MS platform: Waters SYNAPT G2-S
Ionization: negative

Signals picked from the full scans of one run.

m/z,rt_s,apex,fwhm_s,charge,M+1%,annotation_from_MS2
209.042,128,2.9e3,17,-,-,
116.072,128,2.1e3,29,-,-,
445.124,128,2.0e3,16,-,-,
149.060,128,1.4e3,22,-,-,
261.005,131,5.7e4,20,-,-,
247.026,131,2.8e4,22,-,-,
293.121,131,1.5e4,13,-,-,
359.130,131,1.1e4,25,1,17,
201.112,131,1.1e4,17,-,-,
158.082,131,8.3e3,20,-,-,
211.060,131,6.3e3,20,-,-,
228.086,131,6.1e3,22,-,-,
403.155,131,5.2e3,17,1,24,
304.083,131,4.8e3,17,-,-,
199.096,131,4.7e3,17,-,-,
289.035,131,4.4e3,25,-,-,
303.141,131,4.1e3,12,-,-,
445.200,131,3.5e3,46,1,24,
213.075,131,3.2e3,32,-,-,
487.173,131,3.0e3,29,-,-,
201.076,131,2.6e3,17,-,-,
333.115,131,2.1e3,20,-,-,
405.170,131,2.0e3,17,-,-,
429.131,131,2.0e3,24,-,-,
119.051,131,1.7e3,17,-,-,
419.149,131,1.5e3,34,-,-,
369.077,136,2.2e4,17,-,-,
405.206,136,1.5e4,17,1,21,
259.116,136,5.0e3,13,-,-,
153.019,136,2.9e3,42,-,-,
188.092,136,2.7e3,41,-,-,
485.158,136,2.4e3,24,-,-,
385.108,136,1.7e3,29,-,-,
203.001,139,1.4e5,17,-,-,C7H7O5S-
371.093,139,8.3e4,17,1,15,
275.020,139,7.1e4,17,-,-,
403.191,139,3.3e4,17,1,21,
377.140,139,1.5e4,17,1,20,
181.048,139,1.3e4,20,-,-,
393.075,139,1.2e4,17,-,-,
245.010,139,1.0e4,17,-,-,
429.205,139,5.0e3,34,-,-,
381.135,139,2.9e3,25,-,-,
195.065,139,2.8e3,20,-,-,
161.023,139,2.8e3,20,-,-,
217.106,139,2.5e3,36,-,-,
399.123,139,2.5e3,25,-,-,
418.173,139,2.3e3,32,-,-,
263.101,144,3.0e6,12,-,-,
212.001,144,1.6e6,17,1,7,
178.050,144,8.6e5,20,-,-,C9H8NO3-
145.061,144,7.8e5,12,-,-,
338.084,144,3.3e5,32,-,-,
127.051,144,6.3e4,12,-,-,
399.159,144,1.7e4,16,1,21,
162.055,144,1.7e4,20,-,-,
128.035,144,1.6e4,16,-,-,
132.045,144,1.5e4,24,-,-,
327.068,144,8.3e3,20,-,-,
306.098,144,5.5e3,16,-,-,
401.139,144,3.3e3,34,-,-,
361.109,144,3.3e3,20,-,-,
241.117,148,5.8e5,17,-,-,
401.175,148,3.0e4,17,1,16,
171.065,148,2.4e4,20,-,-,
373.108,148,1.3e4,20,-,-,
335.130,148,1.0e4,20,-,-,
357.114,148,7.6e3,29,-,-,
243.122,148,7.5e3,17,-,-,
309.103,148,7.4e3,12,-,-,
443.185,148,3.9e3,32,1,22,
395.089,148,3.8e3,17,-,-,
197.081,148,2.3e3,17,-,-,
463.210,148,2.1e3,32,-,-,
383.091,148,1.4e3,32,-,-,
230.011,151,7.2e5,12,-,-,
150.055,151,8.1e4,16,-,-,
371.129,151,1.1e4,16,-,-,
250.069,151,1.0e4,25,-,-,
419.185,151,7.2e3,16,-,-,
305.103,151,6.5e3,17,-,-,
131.035,151,4.5e3,16,-,-,
261.131,151,3.1e3,29,-,-,
153.091,151,1.9e3,16,-,-,
401.084,151,1.8e3,34,-,-,
491.147,151,1.6e3,17,-,-,
307.136,151,1.4e3,37,-,-,
471.179,156,6.8e4,12,-,-,
193.034,156,3.9e4,17,-,-,
175.024,156,3.0e4,41,1,6,
242.011,156,2.2e4,12,-,-,C9H8NO5S-
215.091,156,1.7e4,17,-,-,
299.073,156,1.1e4,25,-,-,
447.216,156,1.0e4,29,1,29,
493.160,156,6.3e3,20,-,-,
368.076,156,5.9e3,17,-,-,
311.073,156,5.1e3,12,-,-,
335.073,156,4.9e3,17,-,-,
226.016,156,3.4e3,37,-,-,
237.072,156,3.2e3,12,-,-,
